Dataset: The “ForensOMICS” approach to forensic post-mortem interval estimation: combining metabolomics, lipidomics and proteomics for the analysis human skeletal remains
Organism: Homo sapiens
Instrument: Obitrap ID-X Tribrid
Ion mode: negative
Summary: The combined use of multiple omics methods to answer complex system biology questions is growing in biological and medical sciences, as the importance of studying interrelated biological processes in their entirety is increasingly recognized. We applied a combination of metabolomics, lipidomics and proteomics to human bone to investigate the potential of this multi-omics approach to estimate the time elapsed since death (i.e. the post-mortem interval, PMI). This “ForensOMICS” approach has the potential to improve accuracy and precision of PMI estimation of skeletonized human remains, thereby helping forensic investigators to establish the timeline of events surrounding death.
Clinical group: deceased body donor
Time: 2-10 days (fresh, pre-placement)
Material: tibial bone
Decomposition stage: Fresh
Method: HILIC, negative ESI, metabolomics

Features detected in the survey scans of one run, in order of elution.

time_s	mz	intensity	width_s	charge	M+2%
311	889.661	3.0e4	10	-	-
312	867.183	6.1e4	6	1	100
312	993.187	3.1e4	5	-	-
315	878.581	3.1e4	5	1	-
315	523.324	3.5e4	7	-	-
316	619.307	3.7e4	7	1	-
316	522.320	6.1e4	7	-	-
317	495.301	1.6e5	6	1	38
317	849.487	3.1e4	7	-	-
317	771.495	3.9e4	6	-	-
318	855.505	1.5e5	7	1	15
318	659.507	5.0e4	6	1	-
319	923.493	8.8e4	6	1	14
319	991.479	5.1e4	7	1	-
319	709.503	4.2e4	7	-	-
319	733.499	6.6e4	5	1	-
319	873.666	4.0e4	5	1	-
320	669.489	1.1e5	21	-	-
320	365.341	3.9e4	7	-	-
322	1179.731	1.6e5	6	1	24
323	670.491	5.2e4	28	-	-
325	685.479	7.0e4	13	-	-
325	1189.750	6.6e4	6	1	-
325	686.482	5.0e4	13	-	-
326	735.519	4.2e4	7	-	-
326	1017.495	4.0e4	6	-	-
327	881.521	1.3e5	7	1	16
327	949.508	7.5e4	6	1	20
327	809.484	4.0e4	10	-	-
327	712.498	7.3e4	15	1	-
327	797.511	3.9e4	7	-	-
327	687.479	3.4e4	9	1	-
327	915.595	3.3e4	6	1	-
328	1191.764	6.1e4	6	1	29
329	518.383	1.0e5	5	1	18
329	632.359	6.1e4	5	1	-
329	472.377	5.9e4	6	1	-
329	535.374	5.9e4	7	1	-
329	697.512	5.8e4	16	-	-
329	685.522	3.7e4	7	-	-
329	625.259	3.1e4	19	1	-
329	781.568	3.0e4	8	-	-
330	653.497	8.7e4	8	1	12
330	749.542	3.9e4	5	-	-
331	467.445	3.9e4	6	-	-
332	773.530	1.2e5	7	1	14
334	674.510	4.3e4	12	1	-
335	793.489	4.7e4	7	1	-
335	532.398	4.5e4	5	1	-
335	549.388	3.0e4	5	-	-
337	680.516	1.5e5	8	-	-
338	640.422	5.5e4	6	1	-
338	700.526	4.1e4	11	1	-
338	544.439	3.1e4	5	-	-
338	526.445	1.3e5	6	1	9
338	516.417	6.9e4	6	1	38
338	523.362	6.2e4	5	1	-
339	444.889	3.2e4	15	-	-
340	543.436	7.9e4	6	-	-
340	445.258	1.3e5	60	-	-
340	431.351	3.5e4	6	-	-
340	771.562	3.1e4	13	-	-
342	694.488	3.0e4	10	-	-
343	1181.747	3.7e4	6	1	-
343	789.534	3.4e4	6	-	-
345	409.309	1.2e5	5	1	-
345	517.297	6.9e4	95	1	-
345	681.519	3.8e4	6	-	-
345	666.438	7.4e4	6	1	-
345	544.430	3.9e4	6	-	-
346	569.451	1.2e5	6	1	-
346	542.432	9.4e4	7	-	-
347	446.261	3.0e4	92	-	-
352	765.573	8.5e4	7	1	-
353	869.521	1.3e5	6	1	13
353	560.347	8.7e4	72	-	-
353	723.519	4.6e4	6	1	35
353	791.590	3.3e4	9	1	-
353	1073.482	3.1e4	6	1	-
353	791.505	3.1e4	6	-	-
353	703.512	5.9e4	11	-	-
354	660.431	7.9e4	6	1	-
354	937.508	7.6e4	6	1	-
354	1005.495	4.5e4	6	1	-
354	633.411	4.4e4	6	-	-
354	785.511	3.0e4	6	1	-
354	673.523	4.0e4	5	-	-
354	711.426	3.4e4	6	-	-
355	757.417	7.5e4	6	1	24
357	745.547	9.8e4	8	1	-
357	694.487	3.5e4	8	1	-
358	677.497	3.9e4	9	-	-
358	644.848	3.8e4	13	-	-
359	747.562	7.0e4	8	1	-
360	605.334	5.8e4	31	1	-
361	718.536	4.9e4	5	1	-
361	445.219	4.4e4	48	-	-
361	370.242	3.3e4	45	-	-
361	759.562	1.0e5	6	1	11
361	727.387	3.9e4	13	1	-
361	606.321	3.6e4	16	-	-
362	611.465	4.0e4	6	1	-
364	1136.650	5.8e4	6	-	-
364	967.518	5.1e4	4	1	-
364	441.279	3.3e4	10	-	-
365	588.474	1.2e5	6	1	30
365	615.493	1.0e5	7	1	-
365	712.480	8.2e4	6	1	-
365	899.531	6.0e4	6	1	-
366	745.480	5.2e4	9	-	-
366	1137.654	3.5e4	7	1	-
367	440.886	3.8e4	39	-	-
367	755.350	3.0e4	23	-	-
367	726.384	8.3e4	59	-	-
367	922.606	6.9e4	6	1	-
367	377.242	3.1e4	8	-	-
368	774.375	3.8e4	22	-	-
368	968.220	9.5e4	6	1	91
368	640.419	3.7e4	5	1	-
369	941.201	7.1e4	6	1	93
369	1066.207	4.5e4	5	1	50
369	744.552	4.3e4	7	-	-
369	368.888	3.8e4	57	-	-
369	1065.206	3.6e4	5	-	-
369	747.426	3.4e4	74	-	-
370	650.865	6.8e4	64	-	-
370	704.515	3.0e4	9	-	-
371	510.879	6.8e4	64	-	-
371	718.852	4.4e4	20	-	-
371	504.863	4.2e4	52	-	-
371	534.282	3.2e4	25	-	-
371	714.841	3.1e4	24	-	-
372	439.282	7.3e4	34	-	-
372	530.432	5.4e4	6	1	38
372	684.337	5.9e4	21	-	-
372	844.412	4.8e4	20	-	-
372	575.429	3.4e4	6	-	-
372	488.891	3.2e4	18	-	-
373	540.461	1.0e5	6	1	-
373	703.512	6.2e4	9	-	-
373	557.451	5.0e4	6	1	-
373	646.853	4.4e4	19	-	-
373	697.523	4.4e4	13	1	-
373	640.837	3.0e4	30	-	-
374	514.891	1.3e5	105	-	-
374	582.878	1.0e5	66	1	-
374	374.905	6.7e4	78	-	-
374	482.331	6.5e4	69	-	-
374	654.438	4.6e4	5	1	-
374	508.874	4.5e4	29	-	-
374	436.875	4.3e4	29	-	-
375	572.850	4.0e4	30	-	-
375	724.869	3.0e4	29	-	-
375	576.861	4.3e4	29	-	-
376	442.892	6.8e4	143	-	-
376	570.471	5.8e4	6	-	-
376	560.442	4.2e4	5	-	-
377	708.824	3.1e4	26	-	-
378	706.596	1.3e5	7	1	14
378	723.586	6.1e4	9	1	-
378	699.475	4.6e4	5	-	-
378	820.573	3.9e4	11	1	-
378	649.370	3.8e4	37	-	-
378	696.567	9.4e4	11	1	36
378	735.563	7.5e4	5	1	-
379	720.407	4.0e4	37	-	-
379	484.328	3.0e4	26	-	-
380	544.413	6.0e4	6	1	-
380	578.866	5.4e4	55	-	-
380	682.532	4.3e4	9	-	-
380	650.366	4.1e4	36	-	-
381	372.900	3.0e4	8	-	-
381	1042.586	4.9e4	3	1	-
381	735.515	3.7e4	5	1	-
382	681.528	9.3e4	9	-	-
382	837.554	7.6e4	5	1	-
382	586.458	5.3e4	4	1	39
382	896.583	4.0e4	5	1	53
382	613.477	3.4e4	4	-	-
382	761.530	3.3e4	5	1	-
382	974.599	1.3e5	5	1	17
383	566.476	5.7e4	6	1	-
383	1077.467	3.5e4	2	-	-
384	596.487	1.4e5	5	1	-
384	935.590	6.2e4	7	1	-
384	601.376	3.9e4	12	-	-
384	968.511	3.6e4	3	-	-
384	957.478	3.5e4	12	-	-
384	1155.484	3.3e4	2	-	-
384	943.495	3.2e4	3	-	-
384	1025.469	3.1e4	4	1	-
384	750.528	3.0e4	6	-	-
385	874.512	7.1e4	10	-	-
385	527.287	4.9e4	5	-	-
385	862.543	4.1e4	8	-	-
385	574.445	3.7e4	6	-	-
385	491.400	3.2e4	3	-	-
385	867.514	1.1e5	9	-	-
385	687.429	3.5e4	14	-	-
386	753.376	1.4e5	7	-	-
386	741.816	1.4e5	7	-	-
386	818.559	1.2e5	8	-	-
386	742.808	6.4e4	8	-	-
386	754.392	6.2e4	7	-	-
386	821.506	4.8e4	8	-	-
386	808.522	4.8e4	8	-	-
386	748.311	4.6e4	5	-	-
386	895.492	3.9e4	8	1	87
386	831.524	6.6e4	7	-	-
386	786.574	3.2e4	5	-	-
387	1079.836	5.8e4	8	1	-
388	765.572	1.3e5	8	1	-
388	806.524	1.2e5	9	-	-
388	861.541	7.9e4	7	-	-
388	600.373	7.5e4	18	-	-
388	747.306	7.2e4	8	2	-
388	704.580	4.0e4	7	1	-
388	899.509	4.0e4	10	-	-
388	929.528	3.4e4	9	-	-
388	885.543	1.4e5	9	1	-
388	832.538	1.0e5	10	1	-
388	946.510	1.1e5	9	1	-
388	561.393	5.0e4	7	1	-
388	875.507	4.9e4	11	-	-
388	469.127	4.4e4	14	-	-
388	583.213	4.0e4	12	-	-
389	1013.493	1.1e5	11	1	22
389	807.520	9.9e4	9	-	-
389	868.518	6.2e4	9	-	-
389	618.351	5.0e4	15	1	-
390	889.492	7.5e4	10	-	-
390	1019.511	1.6e5	6	1	20
390	941.495	7.5e4	7	1	49
390	953.530	6.5e4	10	-	-
390	535.383	6.0e4	19	-	-
390	1155.486	3.9e4	7	1	-
390	639.445	3.8e4	5	-	-
390	822.508	3.0e4	8	-	-
391	873.508	1.3e5	10	-	-
391	511.174	7.7e4	18	-	-
391	826.556	7.1e4	6	1	-
391	1081.481	6.8e4	7	1	-
391	776.542	3.9e4	8	1	-
391	1087.498	8.3e4	5	1	-
391	900.524	5.7e4	11	1	-
391	1149.467	4.3e4	6	1	-
391	1009.482	4.1e4	6	1	-
391	890.497	4.0e4	11	-	-
391	422.111	3.0e4	6	-	-
392	1077.470	3.2e4	5	-	-
393	760.555	9.0e4	6	1	18
393	727.498	5.1e4	5	-	-
393	377.242	3.2e4	14	-	-
395	909.552	7.7e4	7	1	20
395	724.606	4.5e4	8	1	-
395	903.535	3.0e4	5	-	-
395	451.377	9.8e4	5	1	-
395	977.539	4.8e4	6	1	-
395	679.512	3.5e4	6	1	-
396	1045.526	3.4e4	6	-	-
396	703.545	3.3e4	11	-	-
396	699.475	3.3e4	5	1	-
397	640.440	7.4e4	6	1	-
397	613.421	6.9e4	6	1	34
397	737.427	7.6e4	6	1	25
398	707.543	4.2e4	9	1	-
399	412.121	7.1e4	33	1	-
399	466.300	7.1e4	34	-	-
400	705.528	6.9e4	7	1	-
400	368.888	4.3e4	14	-	-
400	873.666	4.3e4	6	1	-
400	445.219	3.3e4	13	-	-
400	702.541	7.5e4	10	-	-
400	775.949	6.9e4	6	2	-
400	923.591	6.5e4	8	1	-
400	640.837	3.4e4	15	-	-
401	452.860	4.2e4	10	-	-
401	755.350	3.6e4	13	1	31
401	625.465	4.2e4	5	1	-
401	1017.593	3.7e4	5	-	-
402	559.470	5.1e4	11	1	-
402	367.356	3.7e4	4	-	-
403	949.605	1.4e5	6	1	16
403	870.543	5.4e4	5	1	-
403	458.877	4.0e4	15	-	-
404	728.557	3.3e4	12	1	-
404	730.327	7.7e4	11	-	-
404	762.940	4.8e4	5	2	-
404	877.551	3.0e4	9	-	-
405	666.459	6.4e4	5	1	-
405	908.628	6.0e4	6	1	-
405	590.395	5.4e4	5	1	-
405	567.454	4.5e4	5	-	-
405	1053.926	4.2e4	3	1	61
405	620.454	3.9e4	5	-	-
406	698.583	6.4e4	6	1	38
406	733.559	4.7e4	9	-	-
406	588.397	4.6e4	5	1	-
406	725.603	3.7e4	6	1	-
407	708.612	1.4e5	6	1	10
407	598.503	7.7e4	5	1	-
407	508.470	6.0e4	6	1	-
407	606.322	5.2e4	20	-	-
407	421.278	3.3e4	29	-	-
407	720.542	3.1e4	4	-	-
407	745.481	3.1e4	7	-	-
407	828.573	9.0e4	6	1	27
408	1015.509	7.8e4	6	1	-
408	584.487	6.6e4	4	1	-
408	1083.496	6.0e4	6	1	-
408	869.529	5.7e4	5	-	-
408	1011.498	3.7e4	8	-	-
408	625.260	3.4e4	7	-	-
409	879.536	1.5e5	6	1	23
409	1021.526	1.3e5	6	1	23
409	734.532	9.1e4	5	1	36
409	812.547	8.9e4	6	1	21
409	1089.513	6.6e4	7	1	-
409	891.508	3.7e4	5	1	-
409	993.755	3.1e4	5	1	-
409	801.543	1.1e5	6	-	-
409	947.522	9.7e4	5	1	25
409	875.523	8.6e4	6	1	37
409	766.570	8.0e4	6	1	-
409	491.399	3.5e4	11	-	-
409	1081.852	3.1e4	5	-	-
410	807.537	1.1e5	6	1	47
410	943.510	5.3e4	7	1	54
410	488.321	4.9e4	20	-	-
410	834.554	4.3e4	7	1	-
410	1157.501	4.1e4	7	1	-
411	731.544	7.9e4	5	1	-
411	1151.483	3.4e4	6	-	-
412	534.486	6.8e4	6	-	-
412	674.500	5.0e4	6	1	-
412	863.559	3.9e4	6	-	-
412	688.517	3.0e4	5	-	-
412	692.475	5.7e4	5	1	-
412	624.518	5.7e4	5	1	-
412	759.575	5.6e4	8	-	-
412	646.469	4.6e4	6	1	-
413	1105.957	5.1e4	4	1	75
413	614.413	4.9e4	6	1	91
413	593.469	4.3e4	5	1	-
413	377.242	3.0e4	10	-	-
414	760.578	3.1e4	8	-	-
415	563.429	8.6e4	5	1	-
415	753.421	4.1e4	5	-	-
416	629.416	4.0e4	6	-	-
416	764.540	3.5e4	5	-	-
416	656.436	3.4e4	5	-	-
416	1042.238	7.7e4	5	1	68
416	1015.219	7.0e4	5	1	-
416	1139.226	3.4e4	5	1	87
416	793.607	3.1e4	8	1	-
417	1017.218	7.8e4	5	1	62
417	965.539	1.0e5	6	1	18
417	751.549	6.4e4	6	1	-
417	1033.526	5.7e4	6	1	-
417	819.536	4.3e4	6	1	40
417	959.522	3.7e4	5	1	-
418	701.553	5.6e4	6	1	-
418	887.523	4.0e4	6	1	-
418	813.543	3.7e4	6	-	-
418	1101.514	3.5e4	5	-	-
419	891.535	4.3e4	8	-	-
419	810.562	1.4e5	6	1	19
420	905.656	4.4e4	6	1	-
420	878.551	3.8e4	9	-	-
421	517.298	8.5e4	16	-	-
421	720.407	5.2e4	33	1	-
421	798.423	4.8e4	10	-	-
421	775.594	1.0e5	7	1	15
421	484.328	4.2e4	18	-	-
421	836.576	4.0e4	7	1	-
422	648.368	1.0e5	70	-	-
423	726.384	9.4e4	35	1	-
423	439.282	7.0e4	32	1	-
423	844.413	4.4e4	14	-	-
423	561.486	4.2e4	11	-	-
423	845.414	3.8e4	6	1	-
423	631.345	3.1e4	23	-	-
423	684.337	6.6e4	10	1	-
423	605.334	6.1e4	14	-	-
423	797.397	3.9e4	12	-	-
423	709.361	3.5e4	9	-	-
423	720.484	3.2e4	6	-	-
424	731.329	4.6e4	8	-	-
424	745.482	3.0e4	16	1	-
424	772.374	1.1e5	7	1	33
425	675.387	8.0e4	57	1	-
425	368.888	5.7e4	35	-	-
425	640.837	5.0e4	14	-	-
425	683.311	4.1e4	5	-	-
425	528.289	3.2e4	10	-	-
426	623.497	1.2e5	4	1	-
426	635.502	9.7e4	5	1	-
426	431.190	9.2e4	8	1	-
426	438.287	8.6e4	8	-	-
426	559.305	6.5e4	9	-	-
